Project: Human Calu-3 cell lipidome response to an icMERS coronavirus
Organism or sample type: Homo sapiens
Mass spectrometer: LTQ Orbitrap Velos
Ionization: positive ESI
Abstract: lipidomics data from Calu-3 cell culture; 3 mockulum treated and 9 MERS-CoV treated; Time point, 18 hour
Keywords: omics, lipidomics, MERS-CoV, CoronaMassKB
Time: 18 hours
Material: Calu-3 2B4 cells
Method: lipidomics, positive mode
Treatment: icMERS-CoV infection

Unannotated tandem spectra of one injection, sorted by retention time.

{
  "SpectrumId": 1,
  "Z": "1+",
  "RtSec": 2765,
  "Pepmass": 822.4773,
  "mz": [804.785, 803.743, 793.797, 784.729, 777.921, 766.593, 763.631, 748.689, 724.689, 639.530, 637.630, 623.623, 604.393, 586.419, 558.462, 510.412, 484.305, 483.406, 460.298, 459.338, 386.266, 184.093],
  "intensity": [26.15, 4.00, 5.22, 3.68, 5.26, 10.85, 13.51, 5.30, 11.24, 3.99, 7.83, 13.66, 100.00, 6.35, 4.36, 6.80, 29.44, 9.53, 10.46, 10.16, 15.34, 4.67]
}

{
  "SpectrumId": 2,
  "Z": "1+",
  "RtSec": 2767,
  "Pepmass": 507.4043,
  "mz": [498.792, 490.526, 489.491, 488.457, 472.672, 471.516, 461.542, 451.482, 449.840, 448.536, 447.326, 445.485, 407.337, 394.342, 377.342, 353.311, 253.070, 225.103],
  "intensity": [2.25, 16.93, 100.00, 7.67, 3.03, 5.94, 4.98, 4.29, 2.97, 4.40, 9.16, 2.78, 2.91, 2.14, 2.71, 2.01, 5.00, 3.58]
}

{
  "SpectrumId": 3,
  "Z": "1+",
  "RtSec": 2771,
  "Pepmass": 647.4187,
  "mz": [647.422, 591.359, 535.297, 479.234],
  "intensity": [86.47, 100.00, 53.66, 6.00]
}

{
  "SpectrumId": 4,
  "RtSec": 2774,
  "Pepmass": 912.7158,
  "mz": [895.838, 894.715, 870.552, 866.756, 855.810, 854.893, 853.642, 851.759, 828.632, 827.677, 826.966, 825.712, 800.111, 792.605, 750.625, 668.629, 653.759, 652.749, 651.923, 632.462, 475.316, 313.159],
  "intensity": [31.98, 41.87, 20.00, 14.23, 16.94, 16.35, 65.92, 12.16, 14.28, 30.54, 35.16, 38.55, 13.05, 55.57, 16.39, 15.04, 12.45, 33.81, 22.94, 100.00, 15.62, 11.48]
}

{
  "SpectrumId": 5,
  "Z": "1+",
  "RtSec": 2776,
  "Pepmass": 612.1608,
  "mz": [592.166, 550.337, 449.889, 416.493, 376.260, 375.031, 360.382, 355.068, 311.294, 299.059, 294.347, 285.011, 281.050, 225.043, 223.063, 221.085, 207.031, 187.922, 175.123, 150.818, 149.043],
  "intensity": [17.73, 28.50, 18.22, 19.44, 46.60, 17.55, 18.44, 99.52, 79.57, 66.47, 18.83, 31.02, 100.00, 62.75, 84.88, 22.29, 34.80, 17.39, 17.96, 19.41, 22.84]
}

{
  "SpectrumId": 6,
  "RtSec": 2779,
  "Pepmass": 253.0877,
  "mz": [236.198, 235.209, 210.982, 207.174, 197.159, 196.207, 195.029, 192.961, 181.131, 179.133, 178.184, 177.105, 169.038, 155.139, 153.024, 151.069, 140.143, 137.137, 123.152, 97.072, 95.120, 59.009],
  "intensity": [16.48, 100.00, 58.40, 8.21, 8.23, 20.26, 93.80, 41.50, 4.41, 5.11, 5.76, 3.52, 8.28, 2.96, 3.31, 10.17, 3.15, 4.18, 4.84, 3.21, 3.06, 43.95]
}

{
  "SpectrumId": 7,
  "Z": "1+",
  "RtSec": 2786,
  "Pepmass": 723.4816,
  "mz": [664.466, 647.422, 591.359, 540.474, 500.484, 360.260, 359.256, 184.073, 146.982],
  "intensity": [28.42, 10.36, 4.82, 100.00, 2.82, 3.09, 2.42, 2.39, 14.29]
}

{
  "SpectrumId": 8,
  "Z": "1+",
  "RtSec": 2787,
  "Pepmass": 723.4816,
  "mz": [706.579, 705.646, 704.729, 664.507, 647.504, 599.653, 540.601, 365.273, 364.294, 363.327, 362.235, 360.249, 359.266],
  "intensity": [2.45, 5.40, 2.05, 100.00, 17.31, 2.53, 3.83, 7.83, 10.24, 3.36, 3.22, 3.27, 2.53]
}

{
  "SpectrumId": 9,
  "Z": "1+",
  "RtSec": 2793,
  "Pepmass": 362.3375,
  "mz": [345.333, 344.359, 343.342, 330.263, 320.215, 314.249, 306.200, 305.079, 302.226, 288.322, 280.849, 276.987, 274.084, 260.134, 246.150, 221.040, 206.243, 204.123, 194.073, 151.089, 122.917, 83.081],
  "intensity": [16.28, 100.00, 10.36, 6.93, 6.00, 5.98, 34.33, 14.24, 18.40, 8.63, 14.19, 7.75, 5.72, 6.43, 11.80, 7.08, 6.58, 6.24, 6.25, 6.89, 8.27, 7.85]
}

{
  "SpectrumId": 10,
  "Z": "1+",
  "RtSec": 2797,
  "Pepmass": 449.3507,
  "mz": [431.448, 413.453, 393.293, 391.403, 389.218, 309.279, 308.241, 307.180, 291.133, 290.145, 289.025, 167.084, 150.964, 150.047, 148.987, 143.097, 142.075, 141.065, 100.074, 99.051, 86.113, 85.057],
  "intensity": [32.30, 3.03, 6.81, 12.05, 6.23, 22.41, 15.32, 10.24, 100.00, 95.95, 41.72, 2.81, 4.79, 6.26, 8.87, 15.41, 73.63, 87.55, 13.29, 27.42, 14.88, 33.57]
}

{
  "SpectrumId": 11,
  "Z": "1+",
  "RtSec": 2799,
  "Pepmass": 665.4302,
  "mz": [647.505, 609.421, 591.443, 553.366],
  "intensity": [100.00, 33.81, 12.96, 3.70]
}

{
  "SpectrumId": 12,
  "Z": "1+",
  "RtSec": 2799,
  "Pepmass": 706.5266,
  "mz": [186.077, 185.077, 184.073, 125.000],
  "intensity": [10.21, 23.83, 100.00, 4.81]
}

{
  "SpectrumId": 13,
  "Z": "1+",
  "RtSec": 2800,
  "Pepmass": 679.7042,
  "mz": [341.360, 340.358, 310.309, 186.077, 185.076, 184.073],
  "intensity": [11.71, 10.96, 4.32, 11.80, 23.49, 100.00]
}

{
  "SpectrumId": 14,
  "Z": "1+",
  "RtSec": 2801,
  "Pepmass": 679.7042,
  "mz": [663.593, 662.578, 645.404, 622.834, 621.589, 341.385, 340.370, 184.997, 183.995],
  "intensity": [13.26, 6.17, 2.27, 2.41, 2.39, 93.60, 100.00, 4.90, 13.90]
}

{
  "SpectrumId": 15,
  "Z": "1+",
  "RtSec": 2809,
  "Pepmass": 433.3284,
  "mz": [416.312, 415.404, 414.448, 397.431, 383.392, 377.408, 375.436, 373.402, 349.415, 348.394, 323.008, 320.952, 313.330, 307.194, 293.132, 289.155, 275.046, 148.989, 141.064, 127.004, 99.033, 85.116],
  "intensity": [18.88, 58.69, 7.92, 10.36, 6.14, 6.42, 8.33, 10.58, 6.26, 8.42, 13.79, 22.62, 7.43, 21.58, 30.42, 100.00, 90.14, 62.16, 61.96, 61.43, 18.48, 40.99]
}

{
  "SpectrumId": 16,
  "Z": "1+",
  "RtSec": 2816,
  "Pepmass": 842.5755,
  "mz": [825.017, 824.055, 813.046, 810.966, 784.752, 783.726, 782.859, 760.512, 748.487, 744.674, 741.672, 740.944, 722.187, 701.631, 699.654, 657.674, 487.390, 463.282, 393.069, 287.245, 198.970, 184.205],
  "intensity": [100.00, 52.91, 47.31, 18.81, 29.86, 26.39, 33.71, 22.17, 18.44, 24.77, 68.74, 18.96, 16.89, 18.69, 21.61, 53.89, 27.00, 34.34, 54.74, 17.53, 26.09, 30.94]
}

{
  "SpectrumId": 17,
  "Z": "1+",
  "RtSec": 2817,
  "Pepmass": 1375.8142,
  "mz": [1358.721, 1358.091, 1345.403, 1333.553, 1320.150, 1313.335, 1297.236, 1290.728, 1274.727, 1265.968, 1229.814, 1196.067, 1066.806, 1051.148, 1001.614, 905.555, 736.814, 726.509, 723.778, 585.264, 557.532, 410.462],
  "intensity": [50.20, 95.29, 54.39, 27.64, 50.48, 24.32, 39.10, 57.47, 24.90, 61.86, 67.85, 57.15, 27.14, 100.00, 30.87, 18.74, 37.10, 56.47, 17.94, 64.34, 42.41, 17.50]
}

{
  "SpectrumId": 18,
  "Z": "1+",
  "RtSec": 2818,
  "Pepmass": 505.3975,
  "mz": [497.053, 488.436, 487.460, 486.422, 463.531, 461.539, 449.365, 447.521, 446.277, 445.410, 431.361, 420.399, 415.490, 405.466, 401.345, 389.476, 319.283, 309.273, 266.292, 251.045, 249.120, 221.194],
  "intensity": [17.62, 33.36, 100.00, 5.07, 5.29, 4.79, 7.06, 4.83, 5.55, 12.09, 4.73, 7.29, 9.63, 8.17, 5.11, 7.74, 4.36, 6.47, 6.25, 6.64, 6.37, 6.48]
}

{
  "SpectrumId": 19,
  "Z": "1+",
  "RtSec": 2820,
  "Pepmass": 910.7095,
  "mz": [910.702, 893.716, 892.819, 867.918, 859.841, 852.645, 851.693, 850.451, 847.633, 826.645, 793.663, 791.769, 726.659, 655.323, 651.663, 650.712, 633.934, 578.925, 553.745, 431.142, 283.190, 255.240],
  "intensity": [100.00, 11.35, 48.58, 17.43, 13.81, 17.79, 23.69, 29.93, 12.32, 13.29, 23.11, 17.83, 12.79, 19.38, 13.44, 22.78, 14.44, 15.66, 10.69, 11.11, 16.59, 11.09]
}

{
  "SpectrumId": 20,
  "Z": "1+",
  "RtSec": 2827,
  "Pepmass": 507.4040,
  "mz": [489.479, 463.891, 342.171, 258.308, 253.250, 243.018, 206.816, 161.201, 143.176, 137.133, 123.117, 117.025, 109.101, 95.085],
  "intensity": [100.00, 39.72, 33.70, 35.32, 33.48, 48.50, 30.80, 33.20, 29.80, 39.80, 80.05, 36.91, 83.27, 69.80]
}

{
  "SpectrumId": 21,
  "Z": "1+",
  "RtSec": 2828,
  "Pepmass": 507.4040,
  "mz": [490.480, 489.524, 488.792, 479.507, 475.525, 471.460, 465.482, 461.513, 451.356, 450.214, 447.403, 445.479, 443.108, 435.452, 419.513, 409.423, 327.268, 323.383, 300.226, 253.280, 207.186, 125.025],
  "intensity": [18.68, 100.00, 10.88, 4.37, 3.78, 11.65, 5.46, 10.18, 6.22, 5.40, 15.22, 4.94, 4.20, 6.01, 6.90, 4.70, 10.75, 3.73, 5.61, 5.69, 4.32, 4.25]
}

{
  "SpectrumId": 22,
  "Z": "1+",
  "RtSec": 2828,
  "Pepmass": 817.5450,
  "mz": [743.459, 537.256, 515.273, 513.259, 463.219, 325.210, 308.124, 219.174, 216.985, 198.974, 184.073, 163.111],
  "intensity": [2.87, 6.15, 4.56, 3.00, 3.40, 3.93, 2.98, 100.00, 5.00, 64.94, 9.17, 5.79]
}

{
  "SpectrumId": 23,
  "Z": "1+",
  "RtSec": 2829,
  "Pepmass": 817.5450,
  "mz": [800.773, 799.699, 744.536, 743.602, 742.329, 688.501, 632.424, 576.268, 537.397, 535.621, 526.316, 219.122, 203.057, 198.918, 179.123],
  "intensity": [3.19, 4.97, 57.91, 14.49, 2.97, 29.64, 14.05, 9.83, 4.12, 4.20, 9.16, 100.00, 5.48, 16.48, 2.65]
}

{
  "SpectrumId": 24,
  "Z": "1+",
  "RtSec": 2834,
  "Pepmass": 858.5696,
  "mz": [741.914, 675.532, 673.502, 617.456, 474.999, 283.019, 207.998, 184.073, 133.859],
  "intensity": [3.65, 6.53, 5.12, 4.70, 3.24, 19.97, 15.31, 100.00, 3.39]
}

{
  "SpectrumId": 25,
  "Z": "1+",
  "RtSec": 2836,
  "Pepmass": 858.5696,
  "mz": [841.584, 840.628, 823.385, 822.401, 814.588, 800.626, 799.655, 784.516, 771.503, 760.772, 757.567, 722.616, 704.587, 673.521, 659.609, 651.535, 599.286, 598.665, 578.474, 283.043, 207.931, 184.008],
  "intensity": [56.27, 94.76, 16.73, 17.73, 17.45, 72.55, 47.04, 25.05, 96.63, 31.85, 21.09, 23.27, 15.92, 100.00, 28.35, 18.17, 16.25, 46.88, 15.99, 25.36, 21.71, 26.47]
}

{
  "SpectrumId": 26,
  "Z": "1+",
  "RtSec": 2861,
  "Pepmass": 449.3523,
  "mz": [431.401, 430.440, 391.395, 337.271, 309.163, 308.152, 307.164, 291.122, 290.151, 289.117, 167.969, 166.973, 150.901, 149.894, 148.905, 143.068, 142.058, 141.015, 100.114, 99.026, 86.029, 84.988],
  "intensity": [47.94, 8.97, 8.09, 23.86, 48.67, 42.78, 15.33, 100.00, 93.86, 46.36, 9.27, 15.81, 20.38, 34.81, 46.04, 17.14, 68.23, 79.87, 10.99, 23.28, 13.06, 30.89]
}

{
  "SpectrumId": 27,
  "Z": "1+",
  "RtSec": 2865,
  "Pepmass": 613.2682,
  "mz": [596.252, 595.562, 594.485, 339.975, 327.290, 239.159, 221.170],
  "intensity": [100.00, 21.06, 3.88, 37.79, 10.52, 72.85, 2.88]
}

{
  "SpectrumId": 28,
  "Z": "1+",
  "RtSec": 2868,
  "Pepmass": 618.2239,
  "mz": [601.519, 600.567, 599.619, 585.692, 583.469, 582.650, 581.714, 574.580, 560.511, 559.529, 558.532, 557.525, 543.462, 533.473, 529.643, 506.620, 505.575, 503.369, 441.467, 433.464, 334.277, 283.236],
  "intensity": [21.13, 100.00, 75.89, 8.46, 15.30, 12.22, 7.48, 5.31, 12.76, 19.14, 18.87, 16.91, 7.75, 5.99, 9.39, 4.69, 4.68, 4.75, 5.03, 6.26, 7.21, 6.76]
}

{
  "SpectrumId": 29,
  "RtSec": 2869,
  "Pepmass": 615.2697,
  "mz": [598.899, 598.168, 596.815, 502.504, 342.037, 341.061, 340.048, 328.309, 327.308, 241.175, 240.190, 239.181],
  "intensity": [3.03, 100.00, 10.22, 2.31, 13.85, 5.07, 6.03, 10.26, 9.09, 10.14, 9.58, 34.45]
}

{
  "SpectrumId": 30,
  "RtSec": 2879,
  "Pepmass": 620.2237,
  "mz": [603.562, 602.616, 601.593, 585.615, 584.687, 567.409, 565.478, 564.524, 563.660, 562.629, 561.619, 560.668, 559.550, 558.403, 546.682, 532.585, 517.684, 446.476, 433.266, 408.238, 291.282, 265.252],
  "intensity": [67.81, 100.00, 85.80, 14.62, 24.94, 8.23, 10.14, 24.92, 14.77, 87.45, 73.70, 28.53, 12.59, 13.07, 7.93, 15.16, 9.81, 8.03, 25.92, 9.08, 8.05, 7.35]
}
